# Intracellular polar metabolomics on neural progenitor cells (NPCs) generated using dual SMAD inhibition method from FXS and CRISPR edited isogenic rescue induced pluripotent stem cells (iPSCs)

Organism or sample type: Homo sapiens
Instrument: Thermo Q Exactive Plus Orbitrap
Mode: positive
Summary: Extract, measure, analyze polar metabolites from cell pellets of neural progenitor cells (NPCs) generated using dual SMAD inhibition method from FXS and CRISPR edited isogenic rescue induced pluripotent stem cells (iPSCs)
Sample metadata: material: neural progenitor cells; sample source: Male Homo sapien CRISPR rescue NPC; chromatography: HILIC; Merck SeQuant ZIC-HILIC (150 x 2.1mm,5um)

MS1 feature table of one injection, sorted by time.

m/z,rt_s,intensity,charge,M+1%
179.092,257,6.2e4,-,-
112.051,259,5.9e5,-,-
122.071,259,2.3e5,-,-
100.076,259,1.8e5,-,-
163.098,259,1.5e5,-,-
72.045,259,1.0e5,-,-
71.061,259,7.9e4,-,-
180.102,260,3.0e5,-,-
246.127,260,1.6e5,-,-
154.053,260,1.2e5,-,-
118.083,260,9.5e4,-,-
169.133,260,6.2e4,-,-
126.103,262,4.5e5,-,-
133.097,262,1.8e5,-,-
112.040,262,1.6e5,-,-
242.112,262,1.3e5,-,-
238.107,262,1.3e5,-,-
258.108,262,1.1e5,-,-
210.112,262,8.3e4,-,-
142.106,262,7.9e4,-,-
255.155,262,7.7e4,-,-
251.069,263,4.1e5,-,-
86.060,263,3.7e5,-,-
176.037,263,3.4e5,-,-
149.071,263,3.2e5,-,-
155.081,263,2.8e5,-,-
181.097,263,2.5e5,-,-
230.140,263,2.2e5,-,-
101.071,263,2.2e5,-,-
136.087,263,2.2e5,-,-
107.061,263,1.8e5,-,-
194.092,263,1.6e5,-,-
190.050,263,1.6e5,-,-
98.060,263,1.5e5,-,-
138.055,263,1.4e5,-,-
160.043,263,1.1e5,-,-
203.103,263,1.0e5,-,-
197.092,263,1.0e5,-,-
242.284,263,9.6e4,-,-
230.102,263,8.5e4,-,-
416.373,263,8.3e4,-,-
356.191,263,8.1e4,-,-
284.331,263,7.4e4,-,-
182.092,263,7.1e4,-,-
195.076,263,6.8e4,-,-
154.097,264,1.7e5,-,-
102.055,264,1.5e5,-,-
191.081,264,1.3e5,-,-
365.206,264,9.1e4,-,-
284.178,264,8.4e4,-,-
91.095,264,7.4e4,-,-
205.097,264,6.5e4,-,-
130.123,266,3.3e5,-,-
185.100,266,1.9e5,-,-
298.095,266,1.7e5,-,-
140.071,266,1.3e5,-,-
189.113,266,9.7e4,-,-
217.118,266,8.3e4,-,-
477.175,266,7.7e4,-,-
156.065,266,7.6e4,-,-
128.090,266,6.8e4,-,-
83.061,267,4.3e5,-,-
134.117,267,2.7e5,-,-
174.112,267,2.7e5,-,-
91.055,267,2.7e5,-,-
131.086,267,2.5e5,-,-
204.087,267,1.6e5,-,-
165.066,267,1.1e5,-,-
182.056,267,1.1e5,-,-
139.098,267,1.1e5,-,-
158.040,267,8.5e4,-,-
128.082,267,7.8e4,-,-
461.196,267,7.4e4,-,-
312.165,267,6.8e4,-,-
221.091,267,6.6e4,-,-
176.107,267,5.5e4,-,-
221.115,269,5.3e5,-,-
137.059,269,2.8e5,-,-
116.034,269,2.6e5,-,-
461.210,269,2.5e5,-,-
134.081,269,2.0e5,-,-
98.023,269,1.5e5,-,-
320.077,269,1.3e5,-,-
208.108,269,1.2e5,-,-
732.552,269,9.8e4,-,-
108.045,269,9.2e4,-,-
247.166,270,6.1e5,-,-
143.154,270,3.9e5,-,-
324.091,270,3.2e5,-,-
125.090,270,3.0e5,-,-
264.081,270,2.4e5,-,-
267.077,270,1.7e5,-,-
142.086,270,1.6e5,-,-
72.045,270,1.4e5,-,-
156.102,270,1.4e5,-,-
164.092,270,1.3e5,-,-
174.128,270,1.1e5,-,-
179.092,270,9.3e4,-,-
323.095,270,9.1e4,-,-
246.113,270,7.8e4,-,-
475.169,270,7.1e4,-,-
243.097,270,6.8e4,-,-
261.121,270,6.7e4,-,-
346.073,270,6.6e4,-,-
400.244,270,5.9e4,-,-
220.132,272,3.9e5,-,-
160.097,272,2.4e5,-,-
178.053,272,2.2e5,-,-
220.100,272,1.8e5,-,-
483.192,272,1.5e5,-,-
505.173,272,6.4e4,-,-
227.085,273,2.0e5,-,-
80.050,273,1.7e5,-,-
220.097,273,1.7e5,-,-
220.142,273,1.4e5,-,-
135.055,273,5.6e4,-,-
232.040,274,2.9e5,-,-
137.082,274,1.6e5,-,-
369.149,274,1.3e5,-,-
154.086,274,1.2e5,-,-
629.314,274,9.8e4,-,-
164.082,274,8.9e4,-,-
310.114,274,8.8e4,-,-
89.071,274,8.1e4,-,-
134.071,274,7.7e4,-,-
103.087,274,7.3e4,-,-
213.094,274,7.1e4,-,-
128.953,274,6.8e4,-,-
184.144,274,6.4e4,-,-
159.028,276,2.3e5,-,-
253.093,276,1.9e5,-,-
79.042,276,1.4e5,-,-
171.076,276,1.3e5,-,-
210.133,276,7.5e4,-,-
143.039,276,7.2e4,-,-
291.049,277,3.5e5,-,-
132.065,277,2.0e5,-,-
146.117,277,1.4e5,-,-
167.118,277,1.1e5,-,-
283.122,277,1.0e5,-,-
248.169,277,9.4e4,-,-
446.259,277,8.5e4,-,-
112.095,277,7.3e4,-,-
122.077,277,7.0e4,-,-
175.144,279,1.9e5,-,-
138.043,279,1.5e5,-,-
527.160,279,8.9e4,-,-
313.175,279,7.8e4,-,-
341.192,280,6.3e4,-,-
258.170,282,1.4e5,-,-
116.090,282,8.1e4,-,-
175.001,282,8.1e4,-,-
119.060,282,8.1e4,-,-
249.144,282,6.9e4,-,-
136.076,282,6.6e4,-,-
207.124,282,5.9e4,-,-
167.081,283,2.8e5,-,-
142.050,283,1.8e5,-,-
199.108,283,1.5e5,-,-
214.064,283,1.3e5,-,-
152.022,283,9.8e4,-,-
326.145,283,9.4e4,-,-
161.096,283,8.5e4,-,-
357.187,283,8.2e4,-,-
231.084,283,7.1e4,-,-
85.029,283,6.3e4,-,-
215.139,284,4.1e5,-,-
139.086,284,2.9e5,-,-
141.066,284,2.0e5,-,-
156.113,284,1.6e5,-,-
168.113,284,1.2e5,-,-
158.117,284,1.2e5,-,-
184.108,284,1.2e5,-,-
355.368,284,9.8e4,-,-
195.088,284,9.0e4,-,-
120.091,284,8.8e4,-,-
134.071,284,6.9e4,-,-
86.060,286,6.3e5,-,-
73.077,286,5.3e5,-,-
97.076,286,5.1e5,-,-
201.123,286,4.1e5,-,-
146.081,286,4.0e5,-,-
111.055,286,2.7e5,-,-
106.086,286,1.9e5,-,-
182.084,286,1.4e5,-,-
166.078,286,1.1e5,-,-
182.081,286,8.3e4,-,-
206.102,286,7.5e4,-,-
187.058,286,6.6e4,-,-
119.049,286,6.5e4,-,-
166.072,287,3.0e5,-,-
110.060,287,2.5e5,-,-
298.114,287,1.8e5,-,-
200.092,287,1.5e5,-,-
279.093,287,1.5e5,-,-
276.078,287,1.4e5,-,-
229.118,287,1.3e5,-,-
220.040,287,1.1e5,-,-
196.097,287,8.9e4,-,-
175.097,287,8.5e4,-,-
